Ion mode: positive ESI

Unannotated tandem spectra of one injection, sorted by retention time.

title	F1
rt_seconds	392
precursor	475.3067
| ProductMz | rel_int |
| :--- | :--- |
| 80.057 | 3 |
| 89.058 | 8 |
| 103.076 | 3 |
| 111.083 | 5 |
| 117.091 | 4 |
| 133.085 | 15 |
| 168.113 | 4 |
| 174.941 | 3 |
| 177.111 | 6 |
| 177.166 | 3 |
| 188.087 | 4 |
| 191.112 | 4 |
| 228.093 | 3 |
| 243.148 | 4 |
| 301.278 | 4 |
| 306.079 | 4 |
| 348.161 | 4 |
| 353.213 | 3 |
| 363.216 | 3 |
| 387.161 | 3 |
| 389.981 | 4 |
| 434.138 | 3 |
| 458.319 | 3 |
| 472.298 | 4 |
| 472.326 | 3 |
| 472.791 | 13 |
| 473.344 | 100 |
| 475.307 | 72 |
$$$$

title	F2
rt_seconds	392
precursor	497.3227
| ProductMz | rel_int |
| :--- | :--- |
| 81.071 | 5 |
| 85.099 | 9 |
| 87.075 | 6 |
| 89.060 | 4 |
| 102.068 | 5 |
| 111.071 | 5 |
| 133.088 | 17 |
| 206.940 | 6 |
| 232.131 | 6 |
| 238.015 | 4 |
| 251.079 | 4 |
| 279.187 | 6 |
| 340.913 | 6 |
| 371.960 | 4 |
| 378.204 | 4 |
| 401.254 | 4 |
| 404.130 | 6 |
| 405.333 | 5 |
| 408.079 | 7 |
| 429.317 | 5 |
| 481.957 | 6 |
| 483.803 | 7 |
| 486.306 | 6 |
| 494.337 | 8 |
| 494.811 | 9 |
| 495.302 | 6 |
| 495.346 | 9 |
| 497.316 | 100 |
$$$$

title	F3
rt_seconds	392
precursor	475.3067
| ProductMz | rel_int |
| :--- | :--- |
| 85.102 | 10 |
| 97.098 | 5 |
| 109.100 | 6 |
| 127.147 | 7 |
| 133.081 | 14 |
| 146.095 | 5 |
| 155.097 | 7 |
| 166.085 | 8 |
| 177.107 | 6 |
| 199.066 | 7 |
| 217.124 | 6 |
| 220.005 | 5 |
| 281.973 | 6 |
| 317.679 | 5 |
| 325.968 | 6 |
| 338.735 | 7 |
| 339.221 | 6 |
| 385.115 | 5 |
| 399.117 | 6 |
| 427.100 | 5 |
| 438.285 | 5 |
| 472.162 | 5 |
| 472.301 | 13 |
| 472.804 | 11 |
| 473.193 | 6 |
| 473.272 | 5 |
| 473.344 | 88 |
| 475.304 | 100 |
$$$$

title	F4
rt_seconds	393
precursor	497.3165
| ProductMz | rel_int |
| :--- | :--- |
| 89.059 | 9 |
| 97.106 | 6 |
| 123.110 | 5 |
| 133.087 | 5 |
| 148.055 | 5 |
| 161.064 | 5 |
| 169.200 | 6 |
| 177.115 | 5 |
| 199.127 | 6 |
| 226.030 | 5 |
| 233.080 | 5 |
| 265.157 | 7 |
| 298.171 | 5 |
| 327.203 | 9 |
| 340.284 | 5 |
| 363.050 | 5 |
| 365.225 | 5 |
| 372.225 | 6 |
| 373.206 | 6 |
| 395.231 | 5 |
| 439.304 | 5 |
| 442.216 | 5 |
| 452.428 | 5 |
| 469.281 | 7 |
| 481.287 | 5 |
| 494.830 | 9 |
| 495.321 | 9 |
| 497.321 | 100 |
$$$$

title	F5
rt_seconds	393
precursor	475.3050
| ProductMz | rel_int |
| :--- | :--- |
| 89.058 | 5 |
| 99.117 | 3 |
| 130.080 | 4 |
| 133.083 | 6 |
| 134.086 | 3 |
| 144.074 | 11 |
| 165.129 | 3 |
| 177.109 | 16 |
| 231.086 | 3 |
| 238.063 | 5 |
| 243.147 | 4 |
| 251.038 | 3 |
| 289.096 | 3 |
| 325.273 | 5 |
| 329.160 | 4 |
| 348.194 | 5 |
| 359.216 | 3 |
| 368.346 | 3 |
| 373.456 | 6 |
| 438.795 | 3 |
| 443.255 | 4 |
| 450.795 | 3 |
| 462.149 | 4 |
| 472.795 | 5 |
| 473.246 | 3 |
| 473.294 | 9 |
| 473.346 | 19 |
| 475.305 | 100 |
$$$$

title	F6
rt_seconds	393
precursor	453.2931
| ProductMz | rel_int |
| :--- | :--- |
| 83.085 | 7 |
| 85.104 | 4 |
| 89.027 | 6 |
| 115.956 | 7 |
| 133.083 | 7 |
| 141.093 | 5 |
| 152.059 | 6 |
| 158.082 | 6 |
| 177.113 | 5 |
| 210.104 | 5 |
| 217.206 | 5 |
| 259.987 | 5 |
| 276.101 | 5 |
| 277.099 | 7 |
| 282.249 | 5 |
| 291.238 | 5 |
| 317.209 | 4 |
| 378.883 | 6 |
| 391.297 | 5 |
| 394.950 | 5 |
| 397.450 | 5 |
| 414.221 | 5 |
| 418.997 | 5 |
| 442.451 | 6 |
| 450.276 | 5 |
| 450.785 | 6 |
| 451.266 | 8 |
| 453.296 | 100 |
$$$$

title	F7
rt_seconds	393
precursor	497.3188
| ProductMz | rel_int |
| :--- | :--- |
| 102.066 | 9 |
| 133.084 | 13 |
| 144.076 | 8 |
| 159.115 | 6 |
| 184.071 | 5 |
| 188.111 | 7 |
| 199.043 | 5 |
| 230.042 | 9 |
| 240.969 | 8 |
| 275.182 | 6 |
| 278.873 | 5 |
| 354.132 | 7 |
| 356.219 | 8 |
| 363.443 | 7 |
| 409.262 | 5 |
| 411.240 | 7 |
| 461.034 | 8 |
| 463.341 | 6 |
| 469.243 | 6 |
| 472.017 | 6 |
| 473.008 | 10 |
| 479.237 | 5 |
| 479.377 | 7 |
| 480.403 | 6 |
| 494.198 | 5 |
| 495.244 | 7 |
| 495.327 | 12 |
| 497.321 | 100 |
$$$$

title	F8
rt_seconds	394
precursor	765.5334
| ProductMz | rel_int |
| :--- | :--- |
| 123.116 | 5 |
| 175.020 | 4 |
| 175.129 | 4 |
| 189.068 | 5 |
| 211.062 | 6 |
| 215.132 | 6 |
| 288.137 | 5 |
| 305.212 | 4 |
| 310.913 | 4 |
| 386.144 | 4 |
| 397.202 | 5 |
| 452.106 | 5 |
| 463.245 | 4 |
| 600.821 | 5 |
| 616.343 | 5 |
| 669.662 | 6 |
| 699.902 | 5 |
| 712.035 | 5 |
| 728.709 | 6 |
| 730.364 | 8 |
| 745.385 | 5 |
| 761.471 | 8 |
| 761.507 | 8 |
| 762.501 | 18 |
| 763.328 | 5 |
| 763.459 | 12 |
| 763.521 | 7 |
| 765.535 | 100 |
$$$$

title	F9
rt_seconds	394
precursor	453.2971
| ProductMz | rel_int |
| :--- | :--- |
| 85.102 | 6 |
| 89.062 | 11 |
| 103.054 | 6 |
| 119.095 | 6 |
| 123.079 | 8 |
| 133.088 | 6 |
| 135.001 | 8 |
| 151.151 | 6 |
| 171.117 | 6 |
| 177.111 | 6 |
| 178.119 | 8 |
| 199.129 | 7 |
| 221.138 | 6 |
| 232.130 | 9 |
| 249.146 | 7 |
| 275.148 | 7 |
| 298.214 | 6 |
| 318.203 | 7 |
| 353.190 | 8 |
| 369.328 | 6 |
| 374.233 | 7 |
| 428.059 | 6 |
| 430.482 | 6 |
| 434.307 | 7 |
| 442.798 | 6 |
| 450.787 | 6 |
| 451.286 | 11 |
| 453.292 | 100 |
$$$$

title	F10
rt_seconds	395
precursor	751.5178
| ProductMz | rel_int |
| :--- | :--- |
| 107.087 | 2 |
| 129.065 | 2 |
| 141.126 | 2 |
| 146.097 | 2 |
| 169.068 | 2 |
| 184.072 | 2 |
| 236.088 | 2 |
| 257.249 | 2 |
| 270.322 | 2 |
| 317.094 | 2 |
| 333.050 | 2 |
| 335.108 | 2 |
| 338.174 | 2 |
| 399.232 | 2 |
| 407.230 | 2 |
| 453.310 | 2 |
| 458.963 | 2 |
| 465.968 | 2 |
| 496.241 | 2 |
| 507.254 | 2 |
| 527.329 | 2 |
| 600.050 | 2 |
| 631.366 | 2 |
| 659.915 | 2 |
| 747.925 | 2 |
| 748.379 | 3 |
| 749.474 | 5 |
| 751.518 | 100 |
$$$$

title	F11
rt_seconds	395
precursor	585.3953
| ProductMz | rel_int |
| :--- | :--- |
| 101.075 | 4 |
| 133.068 | 3 |
| 239.125 | 5 |
| 242.949 | 4 |
| 256.234 | 4 |
| 261.129 | 4 |
| 263.078 | 4 |
| 266.201 | 4 |
| 303.063 | 4 |
| 304.981 | 4 |
| 318.189 | 4 |
| 371.883 | 4 |
| 377.217 | 5 |
| 381.141 | 4 |
| 415.236 | 5 |
| 419.142 | 4 |
| 423.225 | 6 |
| 453.314 | 3 |
| 490.102 | 5 |
| 495.574 | 4 |
| 503.790 | 6 |
| 539.296 | 4 |
| 551.709 | 3 |
| 582.361 | 6 |
| 582.855 | 5 |
| 582.892 | 4 |
| 583.697 | 5 |
| 585.391 | 100 |
$$$$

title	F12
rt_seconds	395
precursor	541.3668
| ProductMz | rel_int |
| :--- | :--- |
| 80.055 | 3 |
| 86.106 | 3 |
| 89.061 | 6 |
| 90.061 | 3 |
| 90.972 | 3 |
| 127.155 | 5 |
| 133.084 | 3 |
| 171.998 | 3 |
| 177.111 | 6 |
| 196.085 | 3 |
| 204.148 | 4 |
| 206.119 | 3 |
| 215.075 | 4 |
| 221.143 | 3 |
| 233.226 | 3 |
| 251.234 | 3 |
| 279.245 | 6 |
| 340.037 | 3 |
| 340.319 | 4 |
| 344.980 | 3 |
| 407.192 | 3 |
| 416.234 | 3 |
| 466.797 | 3 |
| 523.367 | 4 |
| 526.573 | 4 |
| 538.841 | 4 |
| 539.355 | 6 |
| 541.368 | 100 |
$$$$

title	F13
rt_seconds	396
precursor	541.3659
| ProductMz | rel_int |
| :--- | :--- |
| 81.069 | 6 |
| 82.982 | 5 |
| 89.058 | 4 |
| 91.075 | 5 |
| 109.097 | 4 |
| 131.055 | 5 |
| 150.078 | 4 |
| 175.096 | 4 |
| 177.111 | 4 |
| 178.114 | 4 |
| 210.110 | 6 |
| 245.134 | 5 |
| 254.140 | 4 |
| 255.030 | 4 |
| 279.235 | 4 |
| 301.230 | 7 |
| 371.233 | 6 |
| 479.333 | 7 |
| 484.355 | 5 |
| 495.750 | 4 |
| 497.166 | 4 |
| 523.351 | 5 |
| 523.386 | 6 |
| 523.417 | 5 |
| 537.997 | 5 |
| 538.851 | 7 |
| 539.314 | 10 |
| 541.361 | 100 |
$$$$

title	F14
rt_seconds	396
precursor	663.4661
| ProductMz | rel_int |
| :--- | :--- |
| 85.100 | 1 |
| 121.102 | 2 |
| 125.095 | 2 |
| 145.102 | 2 |
| 154.016 | 1 |
| 179.103 | 2 |
| 184.076 | 4 |
| 195.113 | 2 |
| 207.139 | 2 |
| 249.146 | 2 |
| 253.076 | 1 |
| 270.189 | 2 |
| 281.186 | 2 |
| 297.051 | 1 |
| 383.035 | 2 |
| 464.922 | 2 |
| 495.247 | 2 |
| 529.344 | 2 |
| 597.390 | 2 |
| 639.042 | 2 |
| 649.428 | 2 |
| 659.927 | 5 |
| 660.410 | 5 |
| 660.512 | 2 |
| 661.367 | 2 |
| 661.425 | 4 |
| 661.908 | 2 |
| 663.464 | 100 |
$$$$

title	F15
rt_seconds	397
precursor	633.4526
| ProductMz | rel_int |
| :--- | :--- |
| 79.055 | 3 |
| 83.050 | 4 |
| 89.061 | 3 |
| 114.073 | 4 |
| 169.195 | 3 |
| 206.157 | 4 |
| 265.114 | 3 |
| 307.265 | 3 |
| 323.054 | 3 |
| 325.275 | 3 |
| 335.211 | 3 |
| 360.180 | 5 |
| 385.172 | 3 |
| 419.228 | 3 |
| 431.310 | 3 |
| 539.079 | 3 |
| 586.345 | 4 |
| 608.927 | 3 |
| 613.329 | 3 |
| 615.386 | 4 |
| 621.133 | 4 |
| 629.409 | 4 |
| 629.904 | 8 |
| 630.410 | 11 |
| 630.497 | 3 |
| 630.895 | 3 |
| 631.430 | 17 |
| 633.453 | 100 |
$$$$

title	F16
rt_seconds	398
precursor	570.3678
| ProductMz | rel_int |
| :--- | :--- |
| 83.089 | 6 |
| 85.093 | 5 |
| 113.131 | 6 |
| 133.086 | 5 |
| 173.066 | 7 |
| 177.107 | 12 |
| 228.147 | 6 |
| 233.142 | 6 |
| 253.149 | 6 |
| 257.251 | 5 |
| 265.092 | 6 |
| 269.004 | 5 |
| 291.048 | 6 |
| 302.282 | 5 |
| 323.265 | 5 |
| 407.152 | 5 |
| 469.279 | 6 |
| 475.935 | 5 |
| 495.185 | 5 |
| 499.263 | 5 |
| 505.340 | 7 |
| 531.240 | 6 |
| 555.429 | 5 |
| 557.806 | 5 |
| 567.350 | 5 |
| 568.392 | 6 |
| 568.683 | 5 |
| 570.364 | 100 |
$$$$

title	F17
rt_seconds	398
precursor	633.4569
| ProductMz | rel_int |
| :--- | :--- |
| 103.074 | 3 |
| 127.074 | 4 |
| 131.086 | 3 |
| 136.928 | 3 |
| 163.109 | 4 |
| 177.111 | 5 |
| 215.056 | 3 |
| 216.138 | 3 |
| 231.048 | 3 |
| 238.969 | 3 |
| 247.208 | 3 |
| 265.189 | 3 |
| 273.113 | 3 |
| 294.202 | 4 |
| 309.185 | 5 |
| 331.267 | 3 |
| 414.168 | 3 |
| 414.322 | 3 |
| 426.032 | 3 |
| 447.248 | 3 |
| 481.780 | 4 |
| 567.927 | 3 |
| 593.366 | 3 |
| 618.392 | 7 |
| 630.402 | 4 |
| 630.891 | 4 |
| 631.417 | 8 |
| 633.453 | 100 |
$$$$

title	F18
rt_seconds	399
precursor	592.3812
| ProductMz | rel_int |
| :--- | :--- |
| 87.043 | 3 |
| 89.063 | 11 |
| 133.088 | 6 |
| 159.119 | 4 |
| 175.183 | 4 |
| 177.100 | 4 |
| 188.061 | 3 |
| 189.107 | 3 |
| 198.125 | 4 |
| 199.121 | 4 |
| 242.157 | 3 |
| 259.257 | 4 |
| 330.133 | 4 |
| 341.964 | 3 |
| 371.161 | 3 |
| 416.733 | 4 |
| 430.890 | 3 |
| 437.245 | 3 |
| 468.684 | 3 |
| 504.341 | 4 |
| 543.234 | 5 |
| 569.331 | 3 |
| 581.391 | 5 |
| 589.429 | 100 |
| 589.876 | 5 |
| 590.430 | 52 |
| 590.497 | 5 |
| 592.382 | 56 |
$$$$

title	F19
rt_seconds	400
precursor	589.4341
| ProductMz | rel_int |
| :--- | :--- |
| 117.086 | 4 |
| 147.118 | 4 |
| 159.101 | 3 |
| 175.098 | 3 |
| 177.114 | 7 |
| 179.016 | 4 |
| 192.110 | 4 |
| 198.052 | 3 |
| 217.116 | 4 |
| 223.153 | 3 |
| 261.151 | 4 |
| 309.185 | 3 |
| 315.934 | 3 |
| 331.219 | 3 |
| 409.353 | 3 |
| 417.246 | 3 |
| 439.950 | 3 |
| 495.183 | 4 |
| 520.277 | 4 |
| 534.351 | 4 |
| 551.360 | 3 |
| 560.303 | 3 |
| 563.840 | 3 |
| 577.389 | 5 |
| 581.873 | 3 |
| 587.100 | 4 |
| 587.410 | 5 |
| 589.430 | 100 |
$$$$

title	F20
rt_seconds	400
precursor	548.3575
| ProductMz | rel_int |
| :--- | :--- |
| 87.042 | 4 |
| 89.060 | 4 |
| 109.100 | 4 |
| 131.101 | 4 |
| 133.084 | 3 |
| 175.115 | 4 |
| 175.150 | 4 |
| 214.218 | 4 |
| 235.157 | 4 |
| 301.277 | 5 |
| 331.179 | 5 |
| 339.256 | 3 |
| 344.666 | 3 |
| 403.344 | 3 |
| 439.348 | 4 |
| 455.278 | 4 |
| 488.356 | 3 |
| 499.303 | 3 |
| 506.260 | 4 |
| 507.929 | 3 |
| 519.333 | 4 |
| 540.506 | 3 |
| 545.017 | 4 |
| 545.342 | 8 |
| 545.403 | 100 |
| 546.286 | 3 |
| 546.413 | 37 |
| 548.359 | 99 |
$$$$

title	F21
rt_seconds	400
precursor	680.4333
| ProductMz | rel_int |
| :--- | :--- |
| 162.101 | 4 |
| 163.029 | 5 |
| 184.062 | 5 |
| 195.096 | 6 |
| 203.042 | 5 |
| 215.122 | 5 |
| 263.242 | 4 |
| 265.163 | 4 |
| 291.201 | 4 |
| 307.257 | 4 |
| 337.213 | 8 |
| 361.189 | 8 |
| 365.163 | 5 |
| 365.193 | 5 |
| 369.252 | 5 |
| 395.362 | 5 |
| 412.650 | 5 |
| 434.312 | 4 |
| 493.337 | 4 |
| 590.311 | 5 |
| 633.312 | 5 |
| 677.335 | 5 |
| 677.479 | 100 |
| 677.960 | 8 |
| 678.416 | 12 |
| 678.483 | 42 |
| 678.857 | 6 |
| 680.433 | 86 |
$$$$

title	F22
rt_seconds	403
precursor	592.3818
| ProductMz | rel_int |
| :--- | :--- |
| 89.061 | 10 |
| 113.128 | 3 |
| 120.087 | 3 |
| 133.086 | 3 |
| 177.110 | 7 |
| 178.111 | 4 |
| 191.126 | 3 |
| 227.140 | 3 |
| 240.927 | 3 |
| 277.146 | 4 |
| 279.025 | 3 |
| 361.009 | 3 |
| 391.239 | 3 |
| 395.368 | 3 |
| 399.322 | 3 |
| 409.346 | 5 |
| 413.371 | 4 |
| 414.379 | 5 |
| 415.269 | 3 |
| 498.766 | 4 |
| 516.306 | 4 |
| 555.369 | 4 |
| 556.362 | 3 |
| 589.331 | 5 |
| 589.430 | 62 |
| 589.872 | 5 |
| 590.431 | 36 |
| 592.378 | 100 |
$$$$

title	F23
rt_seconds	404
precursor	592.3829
| ProductMz | rel_int |
| :--- | :--- |
| 89.060 | 8 |
| 113.135 | 3 |
| 125.129 | 3 |
| 144.074 | 3 |
| 155.101 | 3 |
| 161.912 | 3 |
| 173.119 | 3 |
| 177.112 | 4 |
| 199.126 | 3 |
| 286.077 | 2 |
| 311.208 | 3 |
| 393.029 | 3 |
| 410.347 | 3 |
| 413.394 | 3 |
| 431.381 | 3 |
| 543.259 | 2 |
| 553.323 | 3 |
| 555.245 | 3 |
| 581.895 | 4 |
| 585.294 | 4 |
| 588.322 | 2 |
| 589.359 | 5 |
| 589.427 | 54 |
| 589.848 | 4 |
| 590.311 | 4 |
| 590.350 | 3 |
| 590.436 | 16 |
| 592.381 | 100 |
$$$$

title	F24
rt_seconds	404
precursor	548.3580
| ProductMz | rel_int |
| :--- | :--- |
| 84.080 | 2 |
| 85.095 | 4 |
| 89.063 | 4 |
| 113.128 | 4 |
| 133.086 | 6 |
| 135.100 | 3 |
| 146.093 | 3 |
| 175.137 | 2 |
| 177.112 | 4 |
| 179.154 | 2 |
| 217.121 | 2 |
| 251.076 | 2 |
| 285.102 | 2 |
| 315.279 | 3 |
| 317.296 | 2 |
| 327.277 | 2 |
| 335.224 | 3 |
| 415.176 | 3 |
| 457.295 | 2 |
| 505.252 | 3 |
| 523.336 | 3 |
| 535.636 | 3 |
| 545.401 | 54 |
| 545.843 | 3 |
| 545.883 | 2 |
| 546.352 | 3 |
| 546.403 | 28 |
| 548.352 | 100 |
$$$$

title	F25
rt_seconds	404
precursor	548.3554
| ProductMz | rel_int |
| :--- | :--- |
| 83.092 | 2 |
| 85.100 | 3 |
| 89.056 | 3 |
| 131.106 | 2 |
| 133.085 | 4 |
| 134.083 | 2 |
| 146.093 | 2 |
| 148.109 | 2 |
| 171.111 | 2 |
| 177.112 | 3 |
| 186.114 | 3 |
| 199.127 | 2 |
| 217.082 | 2 |
| 233.121 | 2 |
| 244.157 | 2 |
| 270.317 | 2 |
| 327.188 | 2 |
| 352.267 | 2 |
| 430.183 | 2 |
| 484.951 | 2 |
| 526.991 | 2 |
| 538.405 | 2 |
| 544.836 | 2 |
| 545.399 | 27 |
| 545.812 | 3 |
| 545.866 | 2 |
| 546.408 | 19 |
| 548.355 | 100 |
$$$$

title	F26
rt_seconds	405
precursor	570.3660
| ProductMz | rel_int |
| :--- | :--- |
| 87.048 | 4 |
| 89.060 | 10 |
| 97.101 | 3 |
| 99.116 | 4 |
| 113.129 | 3 |
| 133.088 | 9 |
| 169.191 | 3 |
| 188.104 | 5 |
| 227.243 | 3 |
| 232.135 | 3 |
| 271.239 | 3 |
| 273.170 | 3 |
| 315.291 | 7 |
| 327.191 | 3 |
| 371.199 | 3 |
| 399.240 | 3 |
| 426.256 | 3 |
| 455.137 | 3 |
| 515.828 | 3 |
| 524.538 | 3 |
| 548.843 | 3 |
| 553.442 | 4 |
| 566.896 | 4 |
| 567.369 | 5 |
| 567.842 | 3 |
| 568.397 | 3 |
| 568.678 | 3 |
| 570.364 | 100 |
$$$$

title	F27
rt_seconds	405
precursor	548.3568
| ProductMz | rel_int |
| :--- | :--- |
| 89.062 | 7 |
| 114.136 | 2 |
| 133.084 | 5 |
| 137.061 | 2 |
| 178.116 | 2 |
| 181.012 | 3 |
| 213.057 | 2 |
| 227.236 | 3 |
| 251.080 | 2 |
| 257.241 | 2 |
| 277.093 | 2 |
| 279.209 | 3 |
| 295.915 | 2 |
| 301.716 | 2 |
| 309.191 | 3 |
| 315.289 | 3 |
| 316.263 | 3 |
| 323.271 | 3 |
| 335.152 | 3 |
| 385.179 | 2 |
| 403.250 | 3 |
| 411.190 | 3 |
| 494.327 | 2 |
| 504.353 | 2 |
| 545.401 | 43 |
| 546.350 | 8 |
| 546.406 | 16 |
| 548.355 | 100 |
$$$$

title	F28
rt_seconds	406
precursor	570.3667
| ProductMz | rel_int |
| :--- | :--- |
| 89.058 | 10 |
| 99.118 | 2 |
| 103.073 | 3 |
| 113.131 | 5 |
| 117.089 | 3 |
| 133.085 | 10 |
| 147.100 | 4 |
| 177.108 | 5 |
| 190.158 | 3 |
| 199.130 | 3 |
| 221.136 | 2 |
| 286.210 | 3 |
| 383.210 | 3 |
| 395.226 | 2 |
| 409.347 | 3 |
| 439.198 | 3 |
| 511.242 | 3 |
| 521.785 | 3 |
| 552.969 | 3 |
| 559.875 | 3 |
| 567.269 | 3 |
| 567.339 | 5 |
| 567.659 | 3 |
| 567.876 | 5 |
| 568.332 | 4 |
| 568.446 | 3 |
| 568.695 | 5 |
| 570.368 | 100 |
$$$$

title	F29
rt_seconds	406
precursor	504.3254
| ProductMz | rel_int |
| :--- | :--- |
| 85.101 | 3 |
| 89.061 | 8 |
| 100.947 | 3 |
| 101.061 | 4 |
| 133.086 | 10 |
| 134.089 | 3 |
| 169.087 | 4 |
| 177.111 | 9 |
| 183.207 | 3 |
| 209.153 | 3 |
| 247.106 | 3 |
| 262.127 | 3 |
| 279.211 | 3 |
| 280.170 | 3 |
| 290.167 | 3 |
| 313.274 | 3 |
| 323.236 | 4 |
| 345.227 | 4 |
| 356.073 | 3 |
| 361.236 | 3 |
| 477.271 | 4 |
| 483.367 | 3 |
| 495.289 | 3 |
| 501.326 | 10 |
| 501.377 | 64 |
| 501.806 | 4 |
| 502.377 | 16 |
| 504.325 | 100 |
$$$$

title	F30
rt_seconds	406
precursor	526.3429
| ProductMz | rel_int |
| :--- | :--- |
| 85.100 | 2 |
| 87.043 | 2 |
| 89.060 | 5 |
| 97.099 | 4 |
| 133.088 | 6 |
| 147.098 | 2 |
| 153.104 | 3 |
| 155.099 | 3 |
| 175.098 | 3 |
| 177.115 | 3 |
| 199.117 | 3 |
| 221.136 | 2 |
| 227.233 | 2 |
| 229.075 | 2 |
| 271.264 | 3 |
| 283.175 | 2 |
| 327.202 | 4 |
| 346.251 | 2 |
| 436.273 | 2 |
| 493.480 | 2 |
| 503.603 | 2 |
| 509.376 | 2 |
| 509.403 | 3 |
| 523.337 | 4 |
| 523.853 | 4 |
| 524.359 | 4 |
| 524.650 | 6 |
| 526.339 | 100 |
$$$$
